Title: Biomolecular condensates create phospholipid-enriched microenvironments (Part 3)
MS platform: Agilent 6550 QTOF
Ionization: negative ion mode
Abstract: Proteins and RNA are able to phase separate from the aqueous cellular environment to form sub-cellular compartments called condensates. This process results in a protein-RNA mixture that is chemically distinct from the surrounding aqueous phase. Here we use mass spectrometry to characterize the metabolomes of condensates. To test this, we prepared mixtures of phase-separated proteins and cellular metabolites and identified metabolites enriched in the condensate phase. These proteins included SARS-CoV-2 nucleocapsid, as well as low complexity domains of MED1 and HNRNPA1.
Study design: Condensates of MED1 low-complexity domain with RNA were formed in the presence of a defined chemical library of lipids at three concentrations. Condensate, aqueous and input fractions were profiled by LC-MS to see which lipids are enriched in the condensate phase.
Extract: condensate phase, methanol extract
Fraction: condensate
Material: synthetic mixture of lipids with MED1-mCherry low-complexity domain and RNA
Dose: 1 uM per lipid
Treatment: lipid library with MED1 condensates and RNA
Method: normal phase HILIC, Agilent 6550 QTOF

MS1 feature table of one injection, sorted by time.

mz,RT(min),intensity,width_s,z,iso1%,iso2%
267.233,8.53,8.3e3,16,-,-,-
545.018,8.53,8.2e3,15,-,-,-
254.007,8.53,7.8e3,7,-,-,-
380.018,8.53,7.6e3,17,-,-,-
270.005,8.53,7.5e3,9,-,-,-
194.090,8.53,7.1e3,12,-,-,-
561.020,8.53,7.1e3,12,-,-,-
300.016,8.53,7.0e3,8,-,-,-
196.924,8.55,3.5e4,7,-,-,-
196.904,8.55,1.3e4,18,-,-,-
149.046,8.55,1.1e4,5,-,-,-
193.037,8.55,1.0e4,8,-,-,-
252.133,8.55,8.8e3,13,-,-,-
333.020,8.55,8.3e3,12,-,-,-
427.005,8.55,8.0e3,15,-,-,-
286.001,8.55,7.8e3,7,-,-,-
254.912,8.56,4.1e4,19,-,-,-
196.977,8.56,3.9e4,9,-,-,-
274.897,8.56,1.4e4,15,-,-,-
348.902,8.56,1.2e4,15,-,-,-
210.994,8.56,1.1e4,11,-,-,-
409.003,8.56,1.0e4,20,-,-,-
459.003,8.56,1.0e4,15,-,-,-
407.142,8.56,1.0e4,11,-,-,-
481.021,8.56,8.8e3,11,-,-,-
170.012,8.56,7.9e3,17,-,-,-
79.957,8.56,7.7e3,14,-,-,-
265.004,8.56,7.7e3,11,-,-,-
517.014,8.56,7.6e3,11,-,-,-
114.934,8.56,7.4e3,7,-,-,-
573.019,8.56,6.0e3,7,-,-,-
306.962,8.58,2.1e4,68,-,-,-
334.863,8.58,1.9e4,15,-,-,-
216.909,8.58,1.8e4,13,-,-,-
270.991,8.58,1.4e4,47,-,-,-
182.013,8.58,1.2e4,18,-,-,-
455.009,8.58,1.2e4,15,-,-,-
336.860,8.58,8.9e3,5,-,-,-
296.922,8.58,8.7e3,12,-,-,-
379.013,8.58,8.3e3,14,-,-,-
215.128,8.58,7.6e3,6,-,-,-
348.015,8.58,7.6e3,16,-,-,-
221.018,8.58,7.1e3,8,-,-,-
253.914,8.60,3.4e4,18,-,-,-
97.960,8.60,3.3e4,17,-,-,-
156.928,8.60,2.1e4,17,-,-,-
330.892,8.60,1.6e4,14,-,-,-
196.886,8.60,1.6e4,12,-,-,-
197.020,8.60,1.4e4,18,-,-,-
187.998,8.60,9.7e3,18,-,-,-
178.934,8.60,8.0e3,7,-,-,-
294.944,8.62,1.9e4,39,-,-,-
182.995,8.62,1.7e4,14,-,-,-
327.032,8.62,1.4e4,44,-,-,-
284.941,8.62,1.4e4,16,-,-,-
359.003,8.62,1.3e4,18,-,-,-
235.923,8.62,1.2e4,18,-,-,-
708.078,8.62,1.1e4,18,-,-,-
227.165,8.62,1.1e4,20,-,-,-
374.897,8.62,1.1e4,16,-,-,-
980.019,8.62,1.1e4,51,-,-,-
158.939,8.62,1.1e4,18,-,-,-
349.011,8.62,1.1e4,18,-,-,-
336.898,8.62,1.0e4,9,-,-,-
434.862,8.62,9.7e3,9,-,-,-
127.002,8.62,9.2e3,17,-,-,-
242.220,8.62,8.4e3,17,-,-,-
306.908,8.62,8.2e3,16,-,-,-
248.582,8.62,7.8e3,5,-,-,-
395.244,8.62,7.8e3,16,-,-,-
242.988,8.63,2.7e4,76,-,-,-
234.995,8.63,2.2e4,43,-,-,-
182.990,8.63,1.9e4,26,-,-,-
336.047,8.63,1.7e4,6,-,-,-
183.003,8.63,1.4e4,16,-,-,-
135.971,8.63,1.0e4,18,-,-,-
376.025,8.63,9.5e3,18,-,-,-
34.968,8.63,7.4e3,7,-,-,-
466.021,8.63,7.0e3,8,-,-,-
503.013,8.63,6.9e3,13,-,-,-
479.010,8.63,6.6e3,9,-,-,-
331.039,8.65,3.5e4,7,-,-,-
180.991,8.65,1.2e4,54,-,-,-
116.072,8.65,1.1e4,5,-,-,-
358.020,8.65,1.1e4,20,-,-,-
385.007,8.65,1.0e4,19,-,-,-
816.363,8.65,8.7e3,4,-,-,-
384.016,8.65,8.3e3,10,-,-,-
422.013,8.65,8.0e3,4,-,-,-
192.911,8.65,7.5e3,15,-,-,-
438.013,8.66,4.4e4,7,1,27,19
420.004,8.66,3.1e4,7,-,-,-
740.377,8.66,1.5e4,7,-,-,-
301.024,8.66,1.0e4,4,-,-,-
800.399,8.66,9.6e3,5,-,-,-
934.502,8.66,9.5e3,4,-,-,-
355.009,8.66,9.3e3,18,-,-,-
483.136,8.66,9.0e3,10,-,-,-
402.006,8.66,8.3e3,4,-,-,-
237.147,8.66,6.9e3,7,-,-,-
